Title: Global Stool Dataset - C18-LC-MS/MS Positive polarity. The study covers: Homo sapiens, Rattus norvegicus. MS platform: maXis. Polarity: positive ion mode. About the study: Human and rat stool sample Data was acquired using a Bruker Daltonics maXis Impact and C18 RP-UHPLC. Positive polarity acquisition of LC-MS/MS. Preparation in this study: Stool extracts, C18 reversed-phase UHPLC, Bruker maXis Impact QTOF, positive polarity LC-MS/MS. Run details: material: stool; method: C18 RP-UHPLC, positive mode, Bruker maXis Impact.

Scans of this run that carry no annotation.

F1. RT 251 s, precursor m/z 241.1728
mz:91.0572 int:17
mz:94.9799 int:7
mz:96.0795 int:11
mz:99.0579 int:8
mz:107.0595 int:7
mz:123.0846 int:11
mz:130.0695 int:9
mz:135.0954 int:16
mz:136.0677 int:9
mz:138.0837 int:7
mz:146.0676 int:8
mz:149.1088 int:54
mz:150.1142 int:35
mz:152.0996 int:17
mz:165.0545 int:8
mz:180.1049 int:21
mz:201.0844 int:7
mz:241.1731 int:100

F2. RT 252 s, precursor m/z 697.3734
mz:110.0775 int:17
mz:111.0528 int:17
mz:139.0451 int:16
mz:156.0848 int:21
mz:159.0907 int:16
mz:164.0747 int:21
mz:166.0571 int:16
mz:182.0838 int:22
mz:201.1222 int:21
mz:213.1226 int:22
mz:235.1496 int:16
mz:246.1102 int:17
mz:332.1641 int:18
mz:347.1539 int:17
mz:548.1633 int:16
mz:564.2742 int:18
mz:695.2982 int:16
mz:697.3721 int:100

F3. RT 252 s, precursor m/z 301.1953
mz:91.0563 int:10
mz:103.0572 int:3
mz:107.0510 int:5
mz:109.0799 int:5
mz:118.0704 int:3
mz:120.0855 int:3
mz:124.1001 int:4
mz:134.1024 int:3
mz:151.1249 int:5
mz:169.0986 int:3
mz:173.1158 int:3
mz:180.1058 int:5
mz:195.1182 int:3
mz:201.1403 int:14
mz:202.1399 int:3
mz:209.1310 int:22
mz:210.1397 int:17
mz:301.1952 int:100

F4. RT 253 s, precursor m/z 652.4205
mz:116.0732 int:26
mz:133.0885 int:94
mz:136.0770 int:35
mz:164.0720 int:78
mz:165.0754 int:27
mz:177.1123 int:40
mz:180.1038 int:45
mz:182.0840 int:100
mz:183.0871 int:36
mz:217.1099 int:23
mz:221.1397 int:22
mz:251.1103 int:23
mz:272.1593 int:24
mz:329.1554 int:32
mz:330.1160 int:22
mz:347.1695 int:41
mz:650.2654 int:26
mz:650.3148 int:25

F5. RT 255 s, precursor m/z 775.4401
mz:133.0915 int:5
mz:141.0047 int:5
mz:153.0559 int:5
mz:164.0716 int:6
mz:182.0803 int:10
mz:183.0877 int:5
mz:215.1408 int:5
mz:218.0946 int:6
mz:233.1256 int:5
mz:251.0893 int:5
mz:303.1765 int:5
mz:326.1265 int:6
mz:347.1618 int:5
mz:448.2218 int:5
mz:450.2252 int:8
mz:451.2296 int:8
mz:773.3099 int:6
mz:775.4397 int:100

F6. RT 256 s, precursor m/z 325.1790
mz:136.0771 int:59
mz:137.0794 int:7
mz:164.0724 int:100
mz:165.0751 int:15
mz:182.0829 int:24

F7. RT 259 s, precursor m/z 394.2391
mz:117.0719 int:5
mz:118.0668 int:16
mz:130.0666 int:5
mz:131.0747 int:4
mz:144.0822 int:6
mz:150.0930 int:5
mz:162.0927 int:6
mz:164.0723 int:14
mz:166.0882 int:5
mz:168.1041 int:5
mz:180.1046 int:7
mz:190.0890 int:69
mz:210.1155 int:6
mz:234.1151 int:14
mz:271.1229 int:12
mz:351.1752 int:100
mz:352.1767 int:5

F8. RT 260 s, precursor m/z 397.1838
mz:117.0715 int:6
mz:118.0675 int:18
mz:131.0746 int:4
mz:144.0829 int:6
mz:146.0984 int:6
mz:164.0729 int:18
mz:190.0898 int:86
mz:191.0921 int:9
mz:351.1776 int:100
mz:352.1797 int:21
mz:397.1817 int:8

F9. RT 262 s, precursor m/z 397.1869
mz:117.0721 int:8
mz:118.0678 int:25
mz:130.0671 int:6
mz:131.0754 int:7
mz:144.0830 int:9
mz:146.0988 int:7
mz:162.0939 int:4
mz:164.0732 int:21
mz:190.0905 int:99
mz:191.0923 int:15
mz:351.1787 int:100
mz:352.1797 int:25
mz:353.1821 int:5
mz:397.1826 int:9

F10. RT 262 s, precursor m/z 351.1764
mz:123.0492 int:27
mz:130.0676 int:25
mz:131.0873 int:24
mz:134.0679 int:28
mz:136.0783 int:53
mz:161.0670 int:36
mz:162.0909 int:34
mz:163.0893 int:36
mz:165.1050 int:31
mz:172.0739 int:39
mz:174.0910 int:29
mz:176.0778 int:27
mz:180.1055 int:48
mz:189.1025 int:32
mz:190.0881 int:32
mz:195.0706 int:30
mz:196.0990 int:100
mz:334.2135 int:25

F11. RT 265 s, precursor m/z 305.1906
mz:120.0823 int:10
mz:121.0911 int:9
mz:138.0942 int:19
mz:162.0930 int:6
mz:180.1038 int:100
mz:181.1083 int:18

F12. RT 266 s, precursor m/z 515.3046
mz:110.0714 int:13
mz:120.0821 int:11
mz:136.0782 int:10
mz:164.0699 int:12
mz:180.1069 int:28
mz:181.1106 int:15
mz:201.1282 int:13
mz:206.0811 int:11
mz:225.1366 int:11
mz:327.1872 int:16
mz:345.1909 int:20
mz:372.2001 int:13
mz:373.1927 int:20
mz:389.1765 int:32
mz:390.2169 int:100
mz:391.2240 int:38
mz:392.2260 int:13
mz:515.3020 int:62

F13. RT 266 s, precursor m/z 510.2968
mz:120.0856 int:42
mz:128.0716 int:33
mz:131.0553 int:33
mz:136.0748 int:36
mz:159.0911 int:36
mz:180.1042 int:100
mz:181.1042 int:33
mz:182.1271 int:32
mz:185.1315 int:35
mz:229.1240 int:37
mz:247.1180 int:33
mz:265.1435 int:69
mz:285.1502 int:33
mz:344.1782 int:35
mz:412.3296 int:72
mz:507.2220 int:38
mz:508.2344 int:36
mz:510.2928 int:50

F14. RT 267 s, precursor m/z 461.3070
mz:120.0803 int:19
mz:134.1002 int:18
mz:166.0870 int:35
mz:167.0913 int:18
mz:168.1023 int:18
mz:180.1027 int:39
mz:253.0994 int:19
mz:271.2132 int:20
mz:274.0977 int:40
mz:280.1050 int:17
mz:332.2277 int:43
mz:346.2407 int:23
mz:364.1981 int:20
mz:398.2849 int:20
mz:415.3039 int:44
mz:444.3179 int:31
mz:446.3312 int:33
mz:461.3079 int:100

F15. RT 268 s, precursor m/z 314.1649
mz:107.0509 int:36
mz:126.0932 int:100
mz:133.0664 int:33
mz:145.0663 int:25
mz:161.0600 int:21
mz:187.0809 int:23
mz:196.1356 int:39
mz:205.0910 int:13
mz:208.1359 int:28
mz:214.1399 int:14
mz:221.0984 int:17
mz:224.0847 int:13
mz:224.1269 int:14
mz:236.1323 int:40
mz:239.1079 int:14
mz:241.0969 int:17
mz:250.1452 int:30
mz:269.0921 int:19

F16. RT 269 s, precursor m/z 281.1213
mz:103.0574 int:27
mz:107.0510 int:27
mz:110.0731 int:8
mz:118.0669 int:9
mz:120.0834 int:100
mz:121.0842 int:17
mz:145.0690 int:18
mz:149.0248 int:9
mz:156.0986 int:8
mz:160.0606 int:10
mz:161.0605 int:17
mz:166.0903 int:15
mz:177.0586 int:9
mz:180.0956 int:14
mz:187.0811 int:9
mz:191.0194 int:11
mz:237.1437 int:9
mz:263.1152 int:10

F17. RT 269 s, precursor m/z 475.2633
mz:120.0798 int:29
mz:137.0896 int:25
mz:148.0711 int:25
mz:155.0806 int:29
mz:164.1104 int:25
mz:166.0830 int:49
mz:177.0508 int:32
mz:179.1211 int:25
mz:180.1041 int:100
mz:181.1073 int:42
mz:201.1310 int:58
mz:258.1221 int:28
mz:263.1363 int:30
mz:288.1199 int:27
mz:344.1514 int:25
mz:349.1607 int:43
mz:350.1801 int:32
mz:472.2515 int:31

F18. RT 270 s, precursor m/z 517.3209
mz:110.0729 int:22
mz:162.1047 int:12
mz:180.1085 int:7
mz:207.1244 int:5
mz:208.1107 int:4
mz:213.1370 int:11
mz:225.1372 int:100
mz:226.1398 int:10
mz:386.1902 int:14
mz:517.3245 int:29

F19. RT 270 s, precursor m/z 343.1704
mz:96.0473 int:51
mz:107.0524 int:36
mz:120.0822 int:98
mz:136.0759 int:45
mz:146.0613 int:100
mz:147.0679 int:27
mz:152.0564 int:29
mz:164.0709 int:34
mz:165.0786 int:29
mz:168.1375 int:28
mz:211.0724 int:28
mz:241.0979 int:30
mz:242.0881 int:28
mz:295.1516 int:28
mz:299.1065 int:40
mz:299.1372 int:34
mz:341.2086 int:29
mz:343.1727 int:58

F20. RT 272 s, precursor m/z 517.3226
mz:110.0734 int:27
mz:116.0713 int:6
mz:162.1048 int:9
mz:180.1065 int:11
mz:207.1273 int:9
mz:213.1374 int:15
mz:225.1385 int:100
mz:226.1401 int:15
mz:517.3241 int:26

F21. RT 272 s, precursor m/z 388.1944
mz:107.0603 int:58
mz:110.0727 int:22
mz:119.0646 int:23
mz:133.0675 int:59
mz:151.0437 int:29
mz:166.0925 int:19
mz:175.1250 int:86
mz:176.1281 int:25
mz:180.1039 int:56
mz:188.1039 int:19
mz:191.0736 int:100
mz:193.1358 int:30
mz:209.0818 int:21
mz:270.1844 int:28
mz:344.2316 int:36
mz:368.2052 int:72
mz:369.2085 int:19
mz:388.1936 int:86

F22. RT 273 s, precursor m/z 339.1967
mz:126.0954 int:6
mz:136.0779 int:59
mz:137.0812 int:5
mz:164.0728 int:100
mz:165.0767 int:13
mz:180.0990 int:4
mz:182.0832 int:29
mz:183.0864 int:5

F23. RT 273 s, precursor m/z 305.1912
mz:95.0872 int:5
mz:108.0830 int:17
mz:120.0820 int:17
mz:121.0900 int:12
mz:124.0776 int:18
mz:138.0932 int:25
mz:162.0941 int:11
mz:166.0892 int:15
mz:167.0942 int:7
mz:180.1040 int:100
mz:181.1076 int:15
mz:232.1409 int:4
mz:245.1684 int:15

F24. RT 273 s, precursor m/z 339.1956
mz:136.0778 int:52
mz:164.0734 int:100
mz:165.0756 int:6
mz:182.0838 int:22

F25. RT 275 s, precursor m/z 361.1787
mz:108.0830 int:19
mz:123.0448 int:15
mz:134.1004 int:21
mz:160.1143 int:39
mz:170.1107 int:16
mz:180.1035 int:42
mz:187.1238 int:18
mz:194.1132 int:19
mz:204.0638 int:15
mz:206.1184 int:21
mz:218.1250 int:17
mz:220.1358 int:100
mz:221.1393 int:31
mz:249.1271 int:22
mz:275.0958 int:20
mz:285.2036 int:19
mz:345.2236 int:20
mz:359.1598 int:15

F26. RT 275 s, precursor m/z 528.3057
mz:120.0768 int:26
mz:132.1045 int:21
mz:136.0775 int:33
mz:180.1049 int:61
mz:229.1610 int:30
mz:239.1548 int:29
mz:305.1893 int:21
mz:325.1241 int:18
mz:331.1636 int:20
mz:405.2053 int:19
mz:412.3256 int:100
mz:413.3316 int:50
mz:430.3393 int:55
mz:431.3388 int:18
mz:484.1747 int:19
mz:510.2943 int:77
mz:511.3027 int:34
mz:526.2664 int:28

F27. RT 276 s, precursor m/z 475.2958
mz:120.0819 int:80
mz:129.1050 int:23
mz:136.0788 int:24
mz:171.0785 int:29
mz:180.1038 int:100
mz:184.1105 int:24
mz:219.1494 int:36
mz:229.1577 int:87
mz:230.1604 int:33
mz:241.0989 int:24
mz:247.1467 int:22
mz:271.2116 int:31
mz:335.1122 int:25
mz:393.2211 int:23
mz:437.2396 int:27
mz:449.2340 int:24
mz:458.2981 int:29
mz:460.3153 int:45

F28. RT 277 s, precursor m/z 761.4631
mz:147.0788 int:37
mz:180.1033 int:36
mz:185.1675 int:49
mz:213.1602 int:100
mz:218.1153 int:62
mz:298.2114 int:24
mz:318.1856 int:36
mz:326.2493 int:45
mz:332.1946 int:36
mz:365.1817 int:26
mz:397.2829 int:65
mz:403.2366 int:28
mz:431.2699 int:39
mz:432.2740 int:24
mz:436.2271 int:24
mz:502.3107 int:25
mz:544.3530 int:28
mz:615.3903 int:33

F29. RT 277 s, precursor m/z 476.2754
mz:120.0821 int:46
mz:142.0486 int:21
mz:166.0863 int:28
mz:168.1047 int:22
mz:170.0818 int:21
mz:180.1020 int:59
mz:187.0778 int:24
mz:229.1559 int:56
mz:230.1608 int:24
mz:245.0871 int:21
mz:271.2083 int:40
mz:307.1378 int:24
mz:358.1154 int:20
mz:430.1984 int:21
mz:442.3056 int:20
mz:460.3123 int:100
mz:461.3118 int:26
mz:476.2766 int:27

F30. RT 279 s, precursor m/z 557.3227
mz:120.0807 int:23
mz:126.0958 int:15
mz:159.0774 int:18
mz:163.0434 int:15
mz:166.0831 int:17
mz:180.1036 int:100
mz:183.1134 int:28
mz:187.0726 int:30
mz:201.1232 int:39
mz:215.1421 int:20
mz:238.0710 int:15
mz:244.0947 int:17
mz:269.1549 int:17
mz:271.1020 int:16
mz:305.1799 int:20
mz:329.1878 int:14
mz:432.2108 int:15
mz:458.3063 int:14

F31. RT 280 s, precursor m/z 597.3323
mz:120.0825 int:7
mz:126.0930 int:9
mz:166.0899 int:19
mz:177.0553 int:7
mz:180.1034 int:25
mz:223.1066 int:7
mz:275.1002 int:7
mz:292.0948 int:8
mz:305.1869 int:13
mz:306.1910 int:8
mz:345.1841 int:61
mz:346.1891 int:15
mz:470.2696 int:62
mz:471.2690 int:22
mz:472.2489 int:100
mz:473.2506 int:26
mz:595.2747 int:7
mz:597.3328 int:87

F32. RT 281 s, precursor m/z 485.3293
mz:110.0734 int:32
mz:126.0926 int:36
mz:143.0867 int:49
mz:157.1334 int:35
mz:164.0713 int:38
mz:166.0888 int:41
mz:171.1156 int:38
mz:180.1024 int:100
mz:181.1076 int:45
mz:183.1122 int:34
mz:185.1335 int:32
mz:189.1631 int:36
mz:199.1486 int:36
mz:200.1050 int:33
mz:201.1646 int:34
mz:212.1036 int:41
mz:234.0914 int:33
mz:343.1642 int:33

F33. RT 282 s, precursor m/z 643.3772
mz:108.0795 int:7
mz:136.0796 int:7
mz:138.0947 int:15
mz:166.0871 int:31
mz:167.0939 int:9
mz:168.1031 int:16
mz:180.1032 int:77
mz:181.1033 int:16
mz:182.0831 int:11
mz:245.1669 int:18
mz:246.1687 int:7
mz:287.1773 int:6
mz:305.1875 int:100
mz:306.1907 int:28
mz:307.1851 int:6
mz:340.1756 int:8
mz:345.1837 int:9
mz:641.2794 int:7

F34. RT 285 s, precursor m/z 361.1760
mz:107.0539 int:16
mz:134.0963 int:18
mz:138.0938 int:17
mz:146.0555 int:22
mz:173.0797 int:39
mz:180.1000 int:33
mz:182.0666 int:16
mz:195.0926 int:15
mz:204.0639 int:66
mz:205.0544 int:15
mz:213.0984 int:21
mz:238.2190 int:17
mz:256.2273 int:17
mz:260.1566 int:17
mz:313.0355 int:25
mz:316.1988 int:18
mz:331.0448 int:42
mz:361.1765 int:100

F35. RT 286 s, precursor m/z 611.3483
mz:166.0889 int:8
mz:180.1023 int:10
mz:343.1681 int:68
mz:344.1746 int:65
mz:345.1816 int:77
mz:346.1876 int:19
mz:466.2318 int:12
mz:468.2539 int:8
mz:469.2599 int:9
mz:470.2693 int:57
mz:471.2722 int:19
mz:484.2487 int:9
mz:486.2643 int:54
mz:487.2659 int:18
mz:565.3055 int:8
mz:591.3225 int:13
mz:609.3316 int:24
mz:611.3508 int:100

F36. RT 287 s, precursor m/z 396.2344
mz:118.0638 int:4
mz:120.0793 int:6
mz:126.0919 int:8
mz:180.1024 int:100
mz:181.1046 int:9
mz:190.0864 int:11
mz:272.1301 int:14
mz:296.1530 int:4
mz:351.1720 int:19

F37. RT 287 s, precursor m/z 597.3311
mz:129.1010 int:12
mz:157.1326 int:11
mz:166.0855 int:11
mz:171.1525 int:19
mz:180.1016 int:39
mz:185.1277 int:12
mz:199.1868 int:11
mz:292.0977 int:100
mz:293.1022 int:24
mz:344.1664 int:12
mz:345.1794 int:36
mz:346.1897 int:14
mz:347.1976 int:10
mz:470.2697 int:24
mz:471.2705 int:17
mz:472.2443 int:56
mz:473.2531 int:11
mz:597.3339 int:43

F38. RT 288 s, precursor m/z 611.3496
mz:126.0928 int:8
mz:166.0877 int:8
mz:180.1020 int:17
mz:343.1681 int:100
mz:344.1759 int:77
mz:345.1831 int:85
mz:346.1856 int:19
mz:466.2373 int:14
mz:469.2600 int:10
mz:470.2691 int:55
mz:471.2710 int:20
mz:484.2478 int:10
mz:486.2641 int:57
mz:487.2678 int:18
mz:565.3062 int:9
mz:591.3225 int:8
mz:609.3353 int:33
mz:611.3493 int:80

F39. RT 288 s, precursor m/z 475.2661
mz:110.0705 int:17
mz:166.0876 int:22
mz:168.1025 int:31
mz:169.0779 int:20
mz:171.0751 int:19
mz:180.1014 int:65
mz:241.1094 int:20
mz:268.1216 int:19
mz:275.1674 int:19
mz:347.1734 int:96
mz:348.1763 int:54
mz:349.1801 int:18
mz:368.2613 int:27
mz:414.2509 int:26
mz:438.2043 int:18
mz:472.2551 int:19
mz:473.2526 int:18
mz:475.2671 int:100

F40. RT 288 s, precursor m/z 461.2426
mz:120.0825 int:6
mz:126.0904 int:5
mz:136.0752 int:4
mz:138.0931 int:5
mz:139.0476 int:5
mz:157.0619 int:17
mz:166.0927 int:5
mz:180.1030 int:100
mz:181.1056 int:27
mz:185.1303 int:6
mz:188.0773 int:4
mz:201.1019 int:5
mz:207.1160 int:6
mz:227.0744 int:4
mz:293.1155 int:5
mz:305.1883 int:6
mz:307.1745 int:5
mz:320.1157 int:5

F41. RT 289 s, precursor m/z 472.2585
mz:166.0785 int:6
mz:168.0770 int:7
mz:180.1044 int:16
mz:201.1285 int:8
mz:254.0999 int:6
mz:273.1367 int:6
mz:301.1680 int:11
mz:319.0899 int:6
mz:327.0934 int:6
mz:329.1637 int:10
mz:345.1852 int:9
mz:346.1723 int:7
mz:347.1746 int:100
mz:348.1835 int:19
mz:430.2190 int:9
mz:454.2541 int:6
mz:470.2444 int:7
mz:472.2539 int:18

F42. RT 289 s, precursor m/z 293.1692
mz:91.0548 int:31
mz:107.0503 int:99
mz:107.0868 int:12
mz:108.0547 int:10
mz:121.0630 int:10
mz:133.0979 int:13
mz:150.0979 int:15
mz:155.0753 int:11
mz:177.1035 int:9
mz:185.0915 int:13
mz:187.1247 int:91
mz:188.1253 int:26
mz:190.0664 int:10
mz:201.1018 int:11
mz:207.0819 int:17
mz:230.1243 int:11
mz:246.0484 int:18
mz:293.1674 int:100

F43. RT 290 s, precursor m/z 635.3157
mz:180.1035 int:6
mz:181.0553 int:4
mz:343.1690 int:100
mz:344.1736 int:32
mz:345.1754 int:6
mz:467.2437 int:9
mz:468.2459 int:5
mz:510.2273 int:5
mz:511.2394 int:6
mz:633.3408 int:12
mz:635.3174 int:20

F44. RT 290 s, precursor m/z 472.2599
mz:131.0880 int:11
mz:164.0828 int:17
mz:168.1046 int:12
mz:180.1039 int:55
mz:182.0943 int:26
mz:226.0804 int:15
mz:258.1187 int:14
mz:285.1217 int:16
mz:301.1684 int:16
mz:303.1735 int:15
mz:307.1136 int:14
mz:347.1742 int:100
mz:348.1801 int:16
mz:355.2672 int:17
mz:393.2318 int:12
mz:430.2255 int:18
mz:457.1990 int:14
mz:472.2554 int:19

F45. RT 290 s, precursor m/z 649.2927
mz:166.0866 int:33
mz:180.1043 int:100
mz:211.1148 int:40
mz:216.1056 int:41
mz:259.1086 int:32
mz:264.1320 int:40
mz:289.1573 int:31
mz:299.1454 int:30
mz:305.1884 int:43
mz:313.1234 int:32
mz:343.1695 int:39
mz:347.1558 int:38
mz:427.1899 int:29
mz:464.2124 int:45
mz:479.2064 int:32
mz:646.2606 int:31
mz:647.2176 int:33
mz:647.3754 int:38

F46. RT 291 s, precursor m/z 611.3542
mz:124.0762 int:6
mz:133.0885 int:6
mz:166.0875 int:12
mz:180.1039 int:12
mz:343.1709 int:8
mz:344.1760 int:9
mz:345.1854 int:89
mz:346.1888 int:19
mz:347.1884 int:5
mz:470.2715 int:100
mz:471.2759 int:24
mz:472.2785 int:8
mz:484.2483 int:6
mz:486.2661 int:82
mz:487.2709 int:24
mz:488.2716 int:5
mz:609.3415 int:11
mz:611.3528 int:92

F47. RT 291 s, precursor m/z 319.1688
mz:123.0458 int:11
mz:134.0621 int:18
mz:135.0709 int:11
mz:136.0815 int:10
mz:148.0771 int:100
mz:149.0826 int:23
mz:164.0739 int:11
mz:166.0862 int:67
mz:167.0906 int:10
mz:176.0717 int:26
mz:190.0877 int:15
mz:194.0829 int:65
mz:194.1136 int:11
mz:216.1010 int:25
mz:230.1206 int:19
mz:257.1269 int:14
mz:258.1136 int:32
mz:259.1439 int:11

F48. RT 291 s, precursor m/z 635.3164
mz:120.0823 int:11
mz:133.0857 int:9
mz:180.1048 int:20
mz:229.1566 int:9
mz:238.1127 int:10
mz:250.1104 int:8
mz:315.1385 int:9
mz:315.1851 int:8
mz:343.1684 int:100
mz:344.1751 int:51
mz:345.1794 int:17
mz:489.2640 int:8
mz:510.2337 int:8
mz:511.2244 int:14
mz:512.2401 int:9
mz:633.3096 int:16
mz:633.3531 int:19
mz:635.3090 int:25

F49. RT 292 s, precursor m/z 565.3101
mz:156.0671 int:7
mz:180.1018 int:29
mz:215.1406 int:8
mz:262.0883 int:14
mz:271.1475 int:79
mz:272.1543 int:100
mz:273.1570 int:21
mz:274.1167 int:7
mz:301.1560 int:7
mz:396.2309 int:8
mz:397.2455 int:16
mz:438.2146 int:8
mz:439.1958 int:7
mz:440.2239 int:26
mz:441.2285 int:16
mz:548.3014 int:10
mz:563.3041 int:7
mz:565.3075 int:44

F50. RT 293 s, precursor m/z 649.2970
mz:137.0615 int:33
mz:166.0882 int:65
mz:180.1037 int:100
mz:285.1196 int:40
mz:299.1406 int:38
mz:305.1904 int:34
mz:307.1742 int:38
mz:325.1220 int:70
mz:337.1220 int:38
mz:341.1440 int:36
mz:358.1582 int:38
mz:450.1953 int:34
mz:461.2121 int:32
mz:464.2181 int:79
mz:466.2319 int:37
mz:482.2249 int:39
mz:605.2991 int:31
mz:619.2773 int:34

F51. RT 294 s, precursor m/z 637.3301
mz:343.1695 int:47
mz:344.1773 int:100
mz:345.1795 int:24
mz:469.2624 int:23
mz:470.2676 int:8
mz:512.2462 int:17
mz:513.2470 int:6
mz:637.3317 int:45

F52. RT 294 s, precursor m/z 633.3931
mz:343.1694 int:44
mz:344.1776 int:100
mz:468.2550 int:4
mz:469.2622 int:21
mz:512.2450 int:14

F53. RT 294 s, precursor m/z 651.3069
mz:140.0720 int:9
mz:166.0880 int:8
mz:167.0957 int:9
mz:180.1013 int:21
mz:287.1408 int:17
mz:289.1583 int:13
mz:299.1438 int:8
mz:327.1400 int:35
mz:328.1384 int:11
mz:337.1155 int:8
mz:341.1528 int:31
mz:342.1600 int:18
mz:367.1317 int:21
mz:482.2343 int:100
mz:483.2364 int:31
mz:508.2136 int:29
mz:509.2150 int:9
mz:510.2183 int:9

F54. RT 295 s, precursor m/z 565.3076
mz:126.0905 int:25
mz:151.0766 int:20
mz:168.1077 int:26
mz:180.1034 int:100
mz:227.1546 int:25
mz:258.1356 int:35
mz:259.1549 int:25
mz:262.0877 int:36
mz:271.1460 int:54
mz:272.1546 int:52
mz:328.1561 int:22
mz:345.1812 int:42
mz:427.2736 int:23
mz:439.1887 int:73
mz:440.1875 int:28
mz:440.2264 int:25
mz:442.2348 int:46
mz:565.3107 int:47

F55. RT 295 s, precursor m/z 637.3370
mz:343.1713 int:49
mz:344.1802 int:100
mz:345.1815 int:28
mz:469.2643 int:17
mz:470.2682 int:8
mz:512.2470 int:15
mz:513.2503 int:5
mz:637.3359 int:42

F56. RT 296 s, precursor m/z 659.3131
mz:120.0821 int:31
mz:129.1015 int:18
mz:137.0252 int:17
mz:139.0424 int:18
mz:180.1020 int:42
mz:196.1189 int:16
mz:215.1442 int:17
mz:319.1583 int:24
mz:343.1873 int:16
mz:355.1308 int:22
mz:357.1039 int:21
mz:357.1408 int:19
mz:366.1648 int:29
mz:367.1725 int:36
mz:490.2436 int:21
mz:492.2564 int:30
mz:501.2394 int:24
mz:659.3147 int:100

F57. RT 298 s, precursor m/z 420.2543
mz:126.0910 int:10
mz:162.1280 int:7
mz:168.1022 int:27
mz:174.1300 int:44
mz:175.1327 int:7
mz:180.1040 int:13
mz:182.1188 int:7
mz:190.1617 int:8
mz:206.1189 int:7
mz:216.1428 int:11
mz:229.1576 int:10
mz:234.1515 int:100
mz:235.1563 int:19
mz:275.1776 int:8
mz:293.1909 int:8
mz:295.1689 int:20
mz:299.2156 int:8
mz:359.2348 int:10

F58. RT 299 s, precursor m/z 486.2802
mz:180.1040 int:7
mz:182.0939 int:6
mz:196.1101 int:10
mz:343.1812 int:10
mz:345.1483 int:5
mz:359.2027 int:9
mz:361.1933 int:100
mz:362.1964 int:20
mz:484.2856 int:5
mz:486.2792 int:28

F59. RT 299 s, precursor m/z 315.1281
mz:105.0719 int:23
mz:107.0515 int:30
mz:108.0566 int:8
mz:123.0454 int:50
mz:133.0670 int:100
mz:134.0695 int:17
mz:137.0596 int:8
mz:145.0666 int:45
mz:149.0630 int:25
mz:161.0630 int:17
mz:165.0567 int:14
mz:175.0760 int:8
mz:187.0771 int:7
mz:203.0773 int:12
mz:264.0782 int:8
mz:269.1239 int:8
mz:279.1053 int:9
mz:297.1099 int:9

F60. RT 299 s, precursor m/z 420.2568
mz:119.0888 int:10
mz:120.0823 int:14
mz:126.0942 int:15
mz:168.1042 int:16
mz:174.1299 int:33
mz:180.1027 int:11
mz:188.0730 int:11
mz:193.0604 int:11
mz:204.1019 int:11
mz:210.0974 int:10
mz:216.1349 int:12
mz:234.1530 int:100
mz:235.1539 int:14
mz:253.1349 int:27
mz:276.0945 int:10
mz:276.1245 int:12
mz:293.1775 int:10
mz:295.1674 int:17

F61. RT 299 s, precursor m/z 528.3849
mz:132.1043 int:13
mz:150.0613 int:17
mz:157.1346 int:44
mz:166.0843 int:16
mz:180.1037 int:36
mz:185.1304 int:100
mz:185.1678 int:33
mz:186.1331 int:15
mz:213.1659 int:20
mz:245.1892 int:33
mz:284.1996 int:62
mz:301.1495 int:14
mz:312.1346 int:11
mz:353.1848 int:12
mz:387.1579 int:44
mz:412.3287 int:16
mz:513.2155 int:14
mz:526.2479 int:13

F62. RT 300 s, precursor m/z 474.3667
mz:126.0951 int:7
mz:128.0723 int:14
mz:136.0887 int:16
mz:166.0917 int:9
mz:167.0930 int:6
mz:168.1037 int:6
mz:180.1028 int:11
mz:182.0948 int:100
mz:182.1291 int:14
mz:183.0962 int:9
mz:275.1800 int:5
mz:299.2458 int:7
mz:345.1826 int:12
mz:346.1888 int:24
mz:347.1916 int:7
mz:471.2805 int:14
mz:472.2749 int:9
mz:474.3669 int:40

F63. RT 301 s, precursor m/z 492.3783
mz:128.0730 int:20
mz:474.3666 int:100
mz:475.3697 int:34
mz:476.3718 int:6

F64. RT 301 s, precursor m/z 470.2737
mz:126.0930 int:8
mz:156.0784 int:8
mz:166.0886 int:18
mz:178.0891 int:5
mz:180.1043 int:9
mz:285.1628 int:9
mz:343.1676 int:4
mz:344.1785 int:24
mz:345.1867 int:100
mz:346.1363 int:5
mz:346.1895 int:23
mz:347.1923 int:5
mz:470.2735 int:39

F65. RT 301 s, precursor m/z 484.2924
mz:110.0709 int:48
mz:138.0948 int:11
mz:156.0787 int:23
mz:166.0891 int:10
mz:168.0692 int:15
mz:178.0983 int:31
mz:180.1059 int:41
mz:181.1105 int:13
mz:182.0828 int:15
mz:183.1158 int:12
mz:193.1274 int:11
mz:196.1099 int:100
mz:345.1487 int:13
mz:359.2030 int:89
mz:359.2816 int:11
mz:360.2038 int:39
mz:361.1926 int:56
mz:438.3045 int:12

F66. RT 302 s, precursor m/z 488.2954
mz:110.0735 int:6
mz:178.1000 int:26
mz:180.1044 int:8
mz:184.1111 int:6
mz:196.1111 int:100
mz:197.1137 int:11
mz:474.3669 int:11
mz:488.2958 int:19

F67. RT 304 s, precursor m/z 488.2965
mz:110.0734 int:6
mz:178.1002 int:29
mz:180.1047 int:5
mz:184.1106 int:8
mz:196.1114 int:100
mz:197.1136 int:11
mz:488.2963 int:16

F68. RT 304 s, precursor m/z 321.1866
mz:107.0738 int:4
mz:108.0830 int:66
mz:122.0985 int:6
mz:126.0932 int:16
mz:134.0988 int:7
mz:136.0776 int:68
mz:137.0817 int:8
mz:150.0937 int:100
mz:151.0952 int:8
mz:168.1047 int:63
mz:169.1088 int:8
mz:178.0890 int:34
mz:179.0930 int:4
mz:180.0994 int:5
mz:196.0999 int:23
mz:233.1684 int:14
mz:261.1647 int:7
mz:275.1803 int:10

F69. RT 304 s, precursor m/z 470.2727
mz:126.0937 int:6
mz:166.0884 int:10
mz:180.1044 int:6
mz:285.1649 int:4
mz:344.1790 int:6
mz:345.1878 int:100
mz:346.1913 int:22
mz:470.2741 int:52

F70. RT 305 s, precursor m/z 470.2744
mz:126.0938 int:5
mz:166.0889 int:10
mz:180.1041 int:5
mz:285.1654 int:5
mz:344.1788 int:6
mz:345.1880 int:100
mz:346.1896 int:25
mz:470.2744 int:42

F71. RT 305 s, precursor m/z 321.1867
mz:108.0829 int:83
mz:122.0982 int:8
mz:126.0934 int:22
mz:134.0984 int:7
mz:136.0780 int:68
mz:137.0806 int:9
mz:150.0936 int:100
mz:151.0959 int:8
mz:168.1045 int:67
mz:169.1067 int:8
mz:178.0893 int:46
mz:179.0924 int:4
mz:196.0997 int:24
mz:197.1017 int:4
mz:233.1685 int:10
mz:261.1628 int:8
mz:275.1786 int:8
mz:303.1753 int:5

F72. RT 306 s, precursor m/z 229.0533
mz:127.0558 int:5
mz:128.0641 int:35
mz:129.0697 int:16
mz:131.0512 int:12
mz:139.0561 int:24
mz:140.0595 int:4
mz:145.0656 int:8
mz:155.0621 int:15
mz:157.0663 int:100
mz:158.0706 int:17
mz:167.0530 int:4
mz:168.0605 int:7
mz:173.0643 int:10
mz:184.0525 int:7
mz:185.0615 int:27
mz:229.0527 int:24

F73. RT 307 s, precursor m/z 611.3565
mz:180.1052 int:7
mz:194.0841 int:7
mz:289.1605 int:5
mz:301.1600 int:16
mz:329.1546 int:9
mz:343.1720 int:26
mz:344.1797 int:51
mz:345.1829 int:12
mz:468.2592 int:100
mz:469.2624 int:38
mz:470.2673 int:9
mz:486.2681 int:5
mz:593.3457 int:55
mz:594.3479 int:25
mz:595.3516 int:6
mz:611.3552 int:9

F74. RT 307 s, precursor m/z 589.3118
mz:120.0818 int:9
mz:180.1052 int:19
mz:271.1509 int:20
mz:281.1365 int:10
mz:282.1394 int:11
mz:297.1628 int:30
mz:298.1668 int:20
mz:405.2027 int:7
mz:406.2213 int:21
mz:419.2265 int:21
mz:420.2343 int:20
mz:421.2444 int:100
mz:422.2465 int:28
mz:423.2506 int:9
mz:464.2249 int:8
mz:488.3422 int:11
mz:587.3232 int:7
mz:589.3146 int:22
